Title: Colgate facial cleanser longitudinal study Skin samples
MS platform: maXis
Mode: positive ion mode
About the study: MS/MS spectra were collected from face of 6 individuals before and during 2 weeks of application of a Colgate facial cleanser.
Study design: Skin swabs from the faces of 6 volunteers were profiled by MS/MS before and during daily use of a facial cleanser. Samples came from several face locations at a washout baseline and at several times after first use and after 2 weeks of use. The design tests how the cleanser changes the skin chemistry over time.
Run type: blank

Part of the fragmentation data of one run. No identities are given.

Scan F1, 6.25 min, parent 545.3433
mz: [133.085, 545.351, 543.331, 403.254, 447.269, 283.168, 291.231, 435.267, 109.064, 175.113, 89.057, 178.113, 193.118, 209.117]
intensity: [100, 82, 50, 43, 41, 34, 34, 31, 31, 30, 28, 28, 26, 25]

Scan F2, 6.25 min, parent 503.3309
mz: [503.338, 501.311, 425.309, 177.114, 165.094, 133.087, 101.071, 210.126, 277.183, 157.107, 485.324, 263.057, 343.239, 303.210]
intensity: [100, 28, 18, 16, 16, 16, 15, 15, 14, 14, 14, 13, 13, 13]

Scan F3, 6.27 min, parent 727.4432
mz: [727.433, 247.203, 133.086, 725.437, 177.112, 724.967, 221.138, 291.235, 175.095, 275.204, 683.391, 317.251, 553.333, 539.278]
intensity: [100, 19, 18, 17, 15, 15, 12, 11, 11, 11, 10, 9, 9, 8]

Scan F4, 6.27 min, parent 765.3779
mz: [765.388, 505.345, 763.458, 184.074, 283.017, 247.201, 249.139, 177.110, 418.221, 133.087, 147.082, 716.466, 407.254, 447.276]
intensity: [100, 37, 37, 27, 27, 25, 25, 24, 23, 23, 22, 21, 21, 21]

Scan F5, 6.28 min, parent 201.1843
mz: [201.182, 85.103, 117.087, 95.085, 89.058, 199.101, 145.119, 163.144, 173.115, 181.159, 159.139, 183.171]
intensity: [100, 7, 6, 6, 5, 4, 4, 3, 3, 3, 3, 2]

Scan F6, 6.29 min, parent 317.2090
mz: [317.207, 149.056, 150.060, 315.197, 203.179, 151.057, 243.169, 121.103, 315.264, 297.184, 315.225, 195.136, 277.155, 190.168]
intensity: [100, 13, 7, 6, 5, 5, 5, 4, 4, 4, 4, 4, 4, 4]

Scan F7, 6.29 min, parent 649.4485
mz: [649.446, 184.073, 647.413, 133.088, 177.115, 291.230, 247.201, 647.372, 337.104, 646.434, 89.058, 317.250, 211.132, 99.039]
intensity: [100, 46, 8, 7, 7, 6, 5, 4, 4, 4, 4, 3, 3, 3]

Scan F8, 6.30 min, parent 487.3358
mz: [487.339, 485.326, 485.292, 469.339, 163.147, 187.148, 183.100, 217.145, 318.205, 471.336, 91.058, 435.288, 164.049, 302.195]
intensity: [100, 31, 20, 17, 10, 10, 9, 9, 9, 8, 8, 8, 8, 8]

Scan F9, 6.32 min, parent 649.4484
mz: [649.449, 184.073, 647.351, 177.119, 647.442, 133.085, 319.212, 285.182, 209.113, 221.133, 441.302, 646.408, 597.292, 248.208]
intensity: [100, 36, 4, 4, 4, 4, 4, 3, 3, 3, 3, 3, 3, 3]

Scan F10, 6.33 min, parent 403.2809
mz: [403.280, 215.019, 271.080, 187.024, 169.013, 243.086, 159.029, 299.148, 188.026, 401.263, 133.086, 272.082, 300.152, 123.011]
intensity: [100, 22, 18, 12, 10, 7, 5, 4, 4, 3, 2, 2, 2, 2]

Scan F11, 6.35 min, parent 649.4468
mz: [649.443, 647.388, 337.098, 184.072, 595.400, 277.214, 309.226, 127.109, 167.142, 367.154, 536.316, 167.116, 189.124, 275.204]
intensity: [100, 11, 8, 6, 5, 4, 4, 4, 4, 3, 3, 3, 3, 3]

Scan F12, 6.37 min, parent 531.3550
mz: [529.354, 191.105, 415.270, 233.082, 529.817, 230.181, 133.086, 245.144, 234.077, 248.204, 240.097, 319.222, 510.352, 511.309]
intensity: [100, 18, 17, 16, 15, 13, 13, 13, 12, 11, 11, 11, 10, 10]

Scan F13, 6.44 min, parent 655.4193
mz: [653.441, 655.410, 451.315, 207.139, 653.373, 467.313, 637.397, 97.063, 125.097, 229.156, 111.043, 309.245, 199.150, 191.135]
intensity: [100, 88, 77, 61, 59, 57, 56, 50, 46, 46, 42, 42, 42, 41]

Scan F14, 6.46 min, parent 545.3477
mz: [545.343, 543.343, 251.128, 99.041, 403.247, 123.078, 173.095, 337.101, 543.294, 499.334, 323.261, 329.175, 165.085, 413.276]
intensity: [100, 36, 28, 24, 23, 23, 23, 22, 18, 17, 16, 16, 15, 15]

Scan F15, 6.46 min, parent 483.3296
mz: [295.225, 277.215, 205.119, 217.144, 187.153, 481.338, 361.152, 235.167, 267.153, 163.113, 252.953, 119.088, 330.215, 107.085]
intensity: [100, 45, 12, 11, 11, 11, 11, 10, 10, 10, 9, 9, 9, 9]

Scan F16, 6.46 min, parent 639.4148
mz: [639.410, 184.071, 623.444, 435.322, 451.310, 111.085, 636.444, 217.127, 637.431, 621.409, 637.403, 300.199, 622.422, 364.256]
intensity: [100, 68, 62, 41, 40, 39, 39, 39, 35, 34, 34, 34, 34, 33]

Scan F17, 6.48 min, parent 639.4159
mz: [639.420, 637.429, 365.138, 339.229, 133.100, 637.392, 302.218, 417.320, 225.166, 435.322, 451.316, 621.414, 209.127, 441.341]
intensity: [100, 20, 19, 18, 17, 16, 15, 15, 15, 14, 13, 13, 13, 13]

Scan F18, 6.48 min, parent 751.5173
mz: [751.517, 749.468, 748.428, 748.470, 184.067, 259.169, 237.117, 253.146, 423.286, 422.282, 715.452, 239.090, 594.389, 251.170]
intensity: [100, 25, 10, 7, 5, 5, 5, 4, 4, 4, 4, 4, 4, 4]

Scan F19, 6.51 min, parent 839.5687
mz: [839.566, 837.478, 837.532, 183.104, 133.094, 367.207, 793.476, 836.445, 167.108, 363.264, 836.535, 349.204, 808.021, 341.220]
intensity: [100, 3, 2, 2, 2, 2, 2, 2, 2, 2, 2, 2, 2, 2]

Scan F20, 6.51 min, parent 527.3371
mz: [527.338, 467.342, 245.137, 451.315, 508.360, 407.329, 511.341, 319.223, 189.126, 413.269, 247.167, 217.202, 133.083, 469.327]
intensity: [100, 78, 75, 65, 62, 59, 59, 51, 49, 49, 49, 46, 44, 44]

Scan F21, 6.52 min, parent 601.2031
mz: [601.204, 381.095, 233.079, 382.095, 479.167, 137.132, 599.442, 599.381, 599.354, 183.100, 234.083, 261.111, 413.301, 273.188]
intensity: [100, 16, 11, 4, 2, 2, 2, 2, 2, 2, 2, 2, 2, 1]

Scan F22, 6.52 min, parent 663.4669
mz: [663.463, 184.074, 365.131, 661.426, 193.124, 307.152, 183.111, 189.118, 419.252, 245.148, 287.116, 307.198, 171.100, 607.452]
intensity: [100, 5, 4, 3, 3, 3, 2, 2, 2, 2, 2, 2, 2, 2]

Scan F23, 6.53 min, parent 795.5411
mz: [795.543, 793.472, 273.188, 133.084, 779.491, 791.582, 791.413, 429.250, 497.252, 779.554, 547.369, 651.436, 227.126, 792.484]
intensity: [100, 3, 1, 1, 1, 1, 1, 1, 1, 1, 1, 1, 1, 1]

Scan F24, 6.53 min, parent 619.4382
mz: [619.437, 617.361, 289.942, 617.450, 540.008, 297.248, 202.154, 123.073, 109.099, 163.157, 332.950, 93.068, 433.306, 128.066]
intensity: [100, 5, 3, 2, 2, 2, 2, 2, 2, 2, 2, 2, 2, 1]

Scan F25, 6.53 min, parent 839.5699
mz: [839.568, 837.492, 837.527, 836.610, 239.116, 291.124, 184.071, 183.148, 255.136, 265.137, 371.196, 215.181, 635.395, 297.237]
intensity: [100, 2, 2, 2, 1, 1, 1, 1, 1, 1, 1, 1, 1, 1]

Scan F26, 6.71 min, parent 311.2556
mz: [311.254, 293.243, 255.073, 292.197, 211.127, 100.080, 183.135, 294.250, 293.201, 291.196, 210.183, 105.069, 253.210, 265.247]
intensity: [100, 13, 7, 5, 5, 4, 4, 4, 4, 4, 4, 3, 3, 3]

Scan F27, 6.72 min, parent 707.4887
mz: [707.490, 184.071, 705.440, 704.444, 193.117, 415.238, 704.394, 95.051, 519.327, 689.428, 227.129, 365.144, 171.098, 267.179]
intensity: [100, 14, 9, 8, 4, 4, 4, 4, 4, 4, 3, 3, 3, 3]

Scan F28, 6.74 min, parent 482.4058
mz: [465.379, 482.411, 479.278, 480.287, 466.379, 136.996, 219.003, 405.203, 424.212, 283.166, 191.012, 349.136, 407.207, 133.087]
intensity: [100, 85, 57, 36, 34, 31, 30, 26, 23, 21, 20, 19, 17, 17]

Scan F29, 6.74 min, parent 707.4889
mz: [707.490, 227.129, 184.071, 275.198, 705.434, 415.227, 704.464, 519.326, 235.205, 689.440, 397.225, 520.347, 171.097, 153.091]
intensity: [100, 19, 16, 14, 13, 9, 6, 5, 5, 5, 4, 4, 4, 4]

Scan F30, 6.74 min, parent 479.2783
mz: [219.003, 479.276, 349.141, 137.000, 423.211, 477.323, 405.203, 293.082, 465.376, 275.072, 406.203, 95.083, 193.064, 200.999]
intensity: [100, 59, 48, 34, 24, 20, 19, 18, 18, 17, 16, 14, 13, 12]

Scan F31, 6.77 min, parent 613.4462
mz: [325.200, 611.477, 611.390, 595.432, 311.256, 123.115, 215.138, 326.201, 125.096, 312.256, 271.265, 491.363, 597.449, 289.133]
intensity: [100, 38, 31, 29, 27, 20, 19, 19, 18, 18, 18, 17, 16, 14]

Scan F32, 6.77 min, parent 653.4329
mz: [653.433, 184.074, 651.439, 325.200, 650.440, 493.330, 451.319, 355.282, 637.441, 202.169, 213.111, 635.431, 258.115, 447.285]
intensity: [100, 51, 26, 23, 20, 15, 15, 13, 12, 11, 10, 10, 10, 10]

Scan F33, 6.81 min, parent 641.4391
mz: [137.131, 623.428, 641.439, 435.325, 624.441, 453.339, 639.405, 605.412, 229.161, 597.426, 121.061, 199.146, 189.119, 417.313]
intensity: [100, 93, 85, 53, 32, 26, 21, 18, 16, 14, 14, 13, 12, 12]

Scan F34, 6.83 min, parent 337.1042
mz: [337.104, 335.220, 335.248, 293.208, 238.169, 181.112, 151.142, 263.236, 321.231, 217.176, 275.195, 91.046, 301.292, 335.117]
intensity: [100, 7, 6, 6, 6, 5, 5, 4, 4, 4, 4, 4, 4, 4]

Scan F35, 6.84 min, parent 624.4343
mz: [624.437, 622.036, 435.321, 259.168, 201.123, 605.414, 417.315, 253.197, 607.436, 203.181, 540.005, 437.337, 309.217, 215.140]
intensity: [100, 53, 21, 16, 14, 13, 13, 13, 12, 11, 11, 11, 10, 10]

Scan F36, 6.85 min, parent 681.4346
mz: [681.438, 679.430, 679.450, 678.489, 227.132, 678.430, 493.323, 184.073, 493.359, 491.344, 665.427, 338.124, 495.353, 201.091]
intensity: [100, 17, 16, 12, 10, 10, 7, 6, 5, 5, 5, 4, 4, 4]

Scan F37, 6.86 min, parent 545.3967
mz: [545.398, 227.132, 543.337, 329.209, 526.337, 171.105, 228.149, 467.345, 529.385, 387.241, 174.135, 184.077, 229.130, 328.204]
intensity: [100, 15, 10, 9, 8, 8, 7, 6, 6, 6, 6, 6, 6, 5]

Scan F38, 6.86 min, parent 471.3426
mz: [471.341, 469.326, 453.329, 155.106, 454.330, 291.184, 95.082, 227.134, 203.154, 169.083, 395.238, 233.087, 289.146, 403.331]
intensity: [100, 27, 16, 12, 12, 10, 10, 10, 9, 8, 8, 8, 8, 8]

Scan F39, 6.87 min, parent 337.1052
mz: [337.107, 119.088, 151.114, 91.056, 159.109, 335.194, 241.142, 171.122, 223.167, 297.120, 245.222, 236.178, 131.087, 335.287]
intensity: [100, 14, 10, 7, 7, 7, 6, 6, 6, 6, 6, 6, 5, 5]

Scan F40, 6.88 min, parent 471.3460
mz: [471.340, 453.344, 469.320, 107.084, 454.336, 119.081, 177.169, 455.366, 159.120, 145.097, 175.115, 451.330, 237.220, 199.150]
intensity: [100, 15, 14, 13, 10, 8, 8, 8, 7, 7, 7, 7, 6, 6]

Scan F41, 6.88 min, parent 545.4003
mz: [545.402, 227.129, 543.329, 143.076, 525.380, 256.192, 234.114, 235.132, 227.178, 491.328, 483.353, 361.231, 95.082, 543.371]
intensity: [100, 15, 11, 6, 5, 5, 5, 5, 4, 4, 4, 4, 4, 4]

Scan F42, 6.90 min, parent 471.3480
mz: [195.122, 469.332, 309.256, 455.307, 417.319, 92.059, 272.230, 453.338, 437.362, 127.107, 187.062, 299.165, 327.290, 315.204]
intensity: [100, 100, 83, 83, 77, 76, 68, 67, 66, 60, 60, 60, 59, 56]

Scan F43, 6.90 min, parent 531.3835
mz: [531.383, 529.357, 317.212, 514.390, 329.203, 175.106, 187.153, 266.145, 471.301, 355.222, 414.267, 291.144, 229.165, 181.078]
intensity: [100, 24, 5, 5, 4, 4, 4, 4, 4, 4, 4, 4, 4, 4]

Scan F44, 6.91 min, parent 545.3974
mz: [545.404, 543.334, 465.327, 543.364, 175.144, 97.065, 165.092, 387.252, 483.351, 123.116, 225.163, 263.203, 235.170, 122.011]
intensity: [100, 10, 9, 8, 7, 7, 5, 5, 5, 4, 4, 4, 4, 4]

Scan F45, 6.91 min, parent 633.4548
mz: [633.455, 631.387, 631.436, 267.172, 109.099, 435.340, 473.385, 420.339, 151.109, 137.134, 249.139, 249.183, 337.255, 477.271]
intensity: [100, 25, 14, 7, 7, 7, 6, 6, 5, 5, 5, 5, 5, 4]

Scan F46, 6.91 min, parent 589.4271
mz: [589.429, 587.394, 551.346, 321.231, 573.403, 363.171, 423.241, 175.143, 261.146, 186.121, 291.152, 123.077, 181.087, 381.275]
intensity: [100, 20, 10, 8, 7, 6, 6, 5, 5, 5, 5, 5, 5, 5]

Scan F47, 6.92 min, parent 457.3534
mz: [457.350, 455.359, 229.155, 439.353, 81.070, 163.116, 441.321, 311.310, 455.309, 95.082, 225.105, 99.078, 151.077, 202.166]
intensity: [100, 8, 8, 7, 5, 5, 4, 4, 4, 3, 3, 3, 3, 3]

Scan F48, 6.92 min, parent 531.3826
mz: [531.379, 529.348, 511.342, 245.140, 512.366, 453.329, 246.138, 203.176, 159.118, 195.130, 187.116, 219.140, 149.131, 351.204]
intensity: [100, 47, 8, 7, 6, 5, 5, 5, 5, 5, 4, 4, 4, 4]

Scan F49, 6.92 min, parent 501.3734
mz: [501.375, 465.358, 499.301, 227.124, 183.100, 275.153, 499.389, 305.147, 247.141, 312.238, 498.377, 200.134, 135.122, 263.094]
intensity: [100, 10, 8, 7, 7, 7, 6, 6, 6, 5, 5, 5, 5, 5]

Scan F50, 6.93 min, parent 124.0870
mz: [124.087, 123.118]
intensity: [100, 12]

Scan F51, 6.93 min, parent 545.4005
mz: [545.400, 201.162, 483.341, 173.136, 152.114, 187.152, 227.131, 543.386, 95.087, 343.273, 245.145, 484.340, 221.150, 119.083]
intensity: [100, 17, 16, 10, 8, 8, 8, 8, 7, 6, 6, 6, 6, 6]

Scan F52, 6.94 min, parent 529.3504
mz: [529.356, 527.331, 227.128, 211.143, 109.099, 452.321, 392.312, 511.353, 189.161, 201.077, 453.343, 229.190, 301.266, 85.064]
intensity: [100, 49, 27, 26, 24, 24, 22, 22, 21, 20, 19, 19, 19, 18]

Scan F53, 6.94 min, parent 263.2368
mz: [263.233, 176.152, 245.221, 179.148, 133.098, 246.229, 99.080, 150.127, 151.150, 187.142, 151.111, 246.192, 189.161, 205.155]
intensity: [100, 17, 17, 16, 13, 12, 12, 11, 10, 10, 10, 10, 7, 7]

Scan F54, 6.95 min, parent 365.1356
mz: [365.138, 349.312, 151.091, 363.289, 363.265, 125.062, 347.321, 148.074, 348.283, 229.939, 325.210, 329.247, 303.210, 177.090]
intensity: [100, 11, 9, 9, 8, 7, 7, 6, 6, 5, 5, 5, 5, 5]

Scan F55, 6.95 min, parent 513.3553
mz: [513.350, 191.106, 213.133, 347.224, 211.133, 511.352, 299.253, 241.169, 97.065, 163.105, 93.066, 191.181, 397.288, 201.166]
intensity: [100, 20, 19, 17, 16, 16, 15, 13, 13, 13, 12, 12, 12, 12]

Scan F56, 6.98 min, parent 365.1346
mz: [365.132, 109.063, 151.111, 349.158, 363.230, 244.111, 322.215, 345.264, 237.100, 348.314, 307.270, 263.226, 349.303, 181.075]
intensity: [100, 16, 15, 13, 13, 12, 11, 11, 10, 10, 10, 9, 9, 9]

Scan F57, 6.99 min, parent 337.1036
mz: [337.107, 335.225, 191.143, 164.116, 279.235, 97.099, 247.247, 335.289, 114.092, 335.188, 179.102, 147.124, 236.179, 295.121]
intensity: [100, 13, 9, 6, 6, 6, 6, 5, 5, 5, 5, 5, 4, 4]

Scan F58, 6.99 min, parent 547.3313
mz: [375.170, 487.296, 263.047, 545.403, 319.109, 545.340, 431.232, 488.302, 509.277, 376.172, 264.059, 320.109, 432.224, 453.324]
intensity: [100, 92, 40, 37, 32, 30, 28, 19, 14, 12, 9, 7, 5, 5]

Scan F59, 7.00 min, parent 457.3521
mz: [457.349, 125.095, 211.205, 159.118, 109.097, 455.353, 137.131, 440.336, 215.175, 263.260, 441.368, 211.155, 289.160, 107.088]
intensity: [100, 13, 12, 12, 11, 11, 9, 8, 8, 7, 7, 7, 7, 7]

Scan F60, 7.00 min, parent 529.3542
mz: [529.348, 375.165, 527.368, 467.345, 431.240, 487.294, 233.111, 263.045, 527.331, 191.106, 445.304, 209.119, 383.303, 329.209]
intensity: [100, 38, 21, 20, 20, 19, 18, 17, 16, 16, 15, 14, 14, 13]

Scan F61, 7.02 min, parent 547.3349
mz: [375.168, 487.297, 545.342, 545.407, 376.176, 319.107, 488.308, 263.051, 431.233, 509.279, 175.151, 189.160, 432.242, 249.196]
intensity: [100, 92, 54, 49, 43, 40, 40, 39, 35, 26, 21, 21, 18, 12]

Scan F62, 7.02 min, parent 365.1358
mz: [365.136, 127.075, 163.152, 99.081, 98.102, 349.264, 305.168, 219.095, 105.068, 207.138, 337.167, 347.311, 212.062, 328.277]
intensity: [100, 11, 9, 6, 5, 5, 5, 5, 5, 5, 4, 4, 4, 4]

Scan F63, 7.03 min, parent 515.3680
mz: [515.368, 513.349, 455.309, 457.342, 397.271, 201.160, 161.132, 495.338, 214.170, 429.339, 240.153, 171.097, 241.142, 241.185]
intensity: [100, 92, 23, 23, 22, 19, 13, 12, 12, 11, 11, 10, 10, 10]

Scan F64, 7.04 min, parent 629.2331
mz: [629.233, 627.402, 409.124, 261.112, 159.112, 507.202, 611.430, 627.452, 262.105, 595.429, 407.332, 247.170, 609.417, 471.349]
intensity: [100, 16, 11, 10, 9, 9, 7, 6, 6, 6, 6, 5, 5, 5]

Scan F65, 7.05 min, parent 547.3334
mz: [545.396, 431.230, 375.170, 487.305, 545.334, 376.183, 319.106, 488.319, 263.050, 303.146, 119.087, 251.129, 544.341, 193.190]
intensity: [100, 57, 51, 43, 40, 29, 28, 23, 19, 16, 16, 14, 13, 13]

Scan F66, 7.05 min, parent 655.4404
mz: [653.427, 369.228, 451.327, 167.109, 652.445, 137.135, 147.121, 189.116, 227.124, 161.131, 137.098, 449.306, 439.330, 345.227]
intensity: [100, 90, 89, 63, 63, 60, 60, 56, 54, 53, 52, 51, 51, 50]

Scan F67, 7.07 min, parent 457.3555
mz: [455.354, 367.209, 143.105, 167.141, 164.108, 217.200, 221.155, 121.096, 177.118, 295.269, 121.066, 124.115, 149.138, 181.119]
intensity: [100, 40, 40, 37, 36, 34, 33, 32, 30, 30, 29, 29, 28, 27]

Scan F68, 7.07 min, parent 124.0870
mz: [124.084, 123.084, 123.096]
intensity: [100, 20, 20]

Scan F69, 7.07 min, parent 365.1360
mz: [365.137, 305.246, 363.249, 215.141, 363.288, 161.102, 119.086, 309.248, 292.274, 308.149, 268.133, 348.318, 95.084, 325.209]
intensity: [100, 20, 17, 15, 12, 10, 10, 10, 9, 9, 8, 8, 8, 8]

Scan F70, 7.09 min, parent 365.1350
mz: [365.134, 175.154, 93.067, 305.248, 349.235, 199.056, 235.026, 149.059, 363.268, 206.116, 363.320, 255.173, 293.177, 145.108]
intensity: [100, 11, 10, 10, 10, 8, 8, 7, 7, 7, 7, 7, 6, 6]

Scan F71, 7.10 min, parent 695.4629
mz: [693.445, 415.232, 227.124, 678.467, 692.482, 287.200, 249.108, 467.313, 107.083, 486.304, 184.067, 451.313, 677.438, 175.113]
intensity: [100, 48, 39, 38, 37, 36, 29, 29, 27, 27, 26, 25, 24, 24]

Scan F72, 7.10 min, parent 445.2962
mz: [445.292, 428.356, 223.166, 145.087, 209.123, 266.219, 91.051, 211.139, 335.041, 183.125, 211.164, 175.059, 427.333, 443.272]
intensity: [100, 19, 18, 17, 17, 17, 17, 16, 16, 16, 16, 15, 15, 15]

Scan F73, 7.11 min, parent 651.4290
mz: [651.422, 649.395, 337.111, 648.463, 649.467, 635.411, 239.146, 309.186, 175.121, 267.068, 615.403, 211.177, 649.326, 201.162]
intensity: [100, 41, 26, 22, 19, 16, 15, 14, 14, 13, 13, 13, 13, 12]

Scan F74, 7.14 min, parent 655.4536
mz: [653.432, 655.445, 652.432, 387.243, 480.349, 159.114, 469.315, 421.353, 123.116, 371.249, 227.124, 450.306, 467.311, 105.068]
intensity: [100, 60, 59, 58, 37, 34, 33, 28, 27, 26, 26, 26, 26, 23]

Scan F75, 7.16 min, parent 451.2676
mz: [451.267, 449.321, 93.072, 209.161, 183.097, 129.056, 97.070, 218.210, 109.107, 123.077, 179.127, 125.131, 135.078, 121.064]
intensity: [100, 42, 20, 17, 17, 15, 15, 15, 14, 13, 13, 13, 13, 13]

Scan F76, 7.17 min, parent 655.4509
mz: [655.457, 639.432, 653.401, 467.316, 451.313, 423.324, 653.443, 637.416, 469.335, 468.323, 639.472, 191.147, 638.442, 621.412]
intensity: [100, 93, 84, 83, 79, 78, 71, 71, 68, 65, 59, 54, 50, 49]

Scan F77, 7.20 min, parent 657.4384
mz: [655.447, 469.325, 321.246, 133.087, 471.350, 275.193, 640.409, 227.124, 231.171, 121.100, 163.114, 317.175, 95.086, 223.150]
intensity: [100, 80, 52, 49, 46, 44, 42, 41, 41, 40, 40, 40, 39, 39]

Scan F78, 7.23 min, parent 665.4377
mz: [665.436, 663.421, 663.460, 337.103, 353.157, 283.258, 440.370, 227.123, 477.386, 662.448, 155.100, 649.460, 297.232, 465.293]
intensity: [100, 26, 24, 17, 12, 11, 11, 10, 10, 9, 9, 9, 9, 9]

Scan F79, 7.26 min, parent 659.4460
mz: [659.453, 453.338, 227.131, 657.420, 657.465, 229.129, 472.355, 485.337, 175.149, 452.314, 471.345, 161.134, 407.332, 640.423]
intensity: [100, 50, 50, 43, 41, 40, 37, 35, 35, 35, 30, 30, 29, 28]

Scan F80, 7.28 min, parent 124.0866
mz: [124.087, 109.053]
intensity: [100, 22]

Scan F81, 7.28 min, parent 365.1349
mz: [365.134, 191.150, 363.312, 95.085, 223.171, 261.170, 135.114, 221.186, 250.053, 91.057, 239.172, 327.223, 249.223, 363.228]
intensity: [100, 12, 12, 11, 10, 10, 9, 9, 9, 8, 8, 8, 8, 8]

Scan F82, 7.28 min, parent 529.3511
mz: [529.347, 527.373, 527.345, 319.227, 189.165, 451.352, 161.132, 509.359, 173.131, 237.152, 255.206, 149.094, 467.364, 210.144]
intensity: [100, 33, 25, 23, 18, 18, 17, 17, 16, 16, 15, 15, 15, 14]

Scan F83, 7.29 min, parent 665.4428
mz: [665.436, 663.416, 311.299, 456.377, 419.328, 391.248, 163.080, 137.126, 648.456, 162.131, 177.126, 209.072, 277.204, 263.090]
intensity: [100, 34, 19, 17, 15, 13, 12, 11, 11, 10, 10, 10, 10, 10]

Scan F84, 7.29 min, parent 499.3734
mz: [499.373, 497.359, 223.094, 177.086, 355.275, 356.285, 482.369, 213.150, 207.101, 497.145, 180.145, 183.137, 193.094, 172.111]
intensity: [100, 13, 3, 3, 2, 2, 2, 2, 2, 1, 1, 1, 1, 1]

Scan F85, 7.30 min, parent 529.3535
mz: [529.346, 319.223, 527.382, 527.342, 233.131, 233.109, 467.336, 334.708, 257.256, 365.248, 337.275, 216.146, 313.268, 411.293]
intensity: [100, 31, 17, 16, 15, 13, 12, 12, 11, 10, 10, 9, 9, 9]

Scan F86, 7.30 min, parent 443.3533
mz: [441.310, 441.377, 425.343, 257.186, 115.079, 199.117, 208.121, 148.115, 145.099, 177.163, 202.162, 271.114, 108.055, 187.111]
intensity: [100, 96, 86, 74, 66, 57, 56, 55, 55, 55, 51, 48, 46, 45]

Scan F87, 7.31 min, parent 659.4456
mz: [657.426, 659.441, 657.471, 435.325, 453.336, 437.337, 191.138, 303.194, 337.112, 187.074, 211.098, 196.148, 471.370, 253.214]
intensity: [100, 94, 92, 70, 51, 49, 44, 44, 41, 39, 38, 36, 36, 36]

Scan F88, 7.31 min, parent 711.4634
mz: [523.361, 711.455, 709.418, 693.447, 227.125, 397.209, 415.234, 708.431, 299.193, 261.227, 245.141, 524.355, 189.111, 191.102]
intensity: [100, 75, 69, 66, 65, 60, 46, 42, 37, 35, 32, 32, 28, 27]

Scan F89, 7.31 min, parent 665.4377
mz: [665.440, 663.449, 419.320, 387.247, 494.334, 630.489, 177.128, 237.068, 426.292, 662.471, 357.281, 366.290, 378.223, 167.076]
intensity: [100, 33, 14, 12, 12, 12, 12, 12, 10, 10, 10, 10, 10, 10]

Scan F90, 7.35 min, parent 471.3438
mz: [471.338, 469.363, 313.276, 453.365, 437.354, 327.288, 219.166, 314.277, 453.325, 166.099, 161.106, 469.300, 249.156, 141.056]
intensity: [100, 23, 22, 14, 12, 11, 10, 10, 9, 9, 9, 9, 8, 8]

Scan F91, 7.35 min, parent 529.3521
mz: [529.348, 319.218, 527.372, 527.330, 233.118, 313.209, 184.076, 167.077, 186.106, 289.187, 187.148, 257.224, 363.209, 431.292]
intensity: [100, 38, 23, 14, 13, 12, 10, 10, 9, 9, 8, 8, 8, 8]
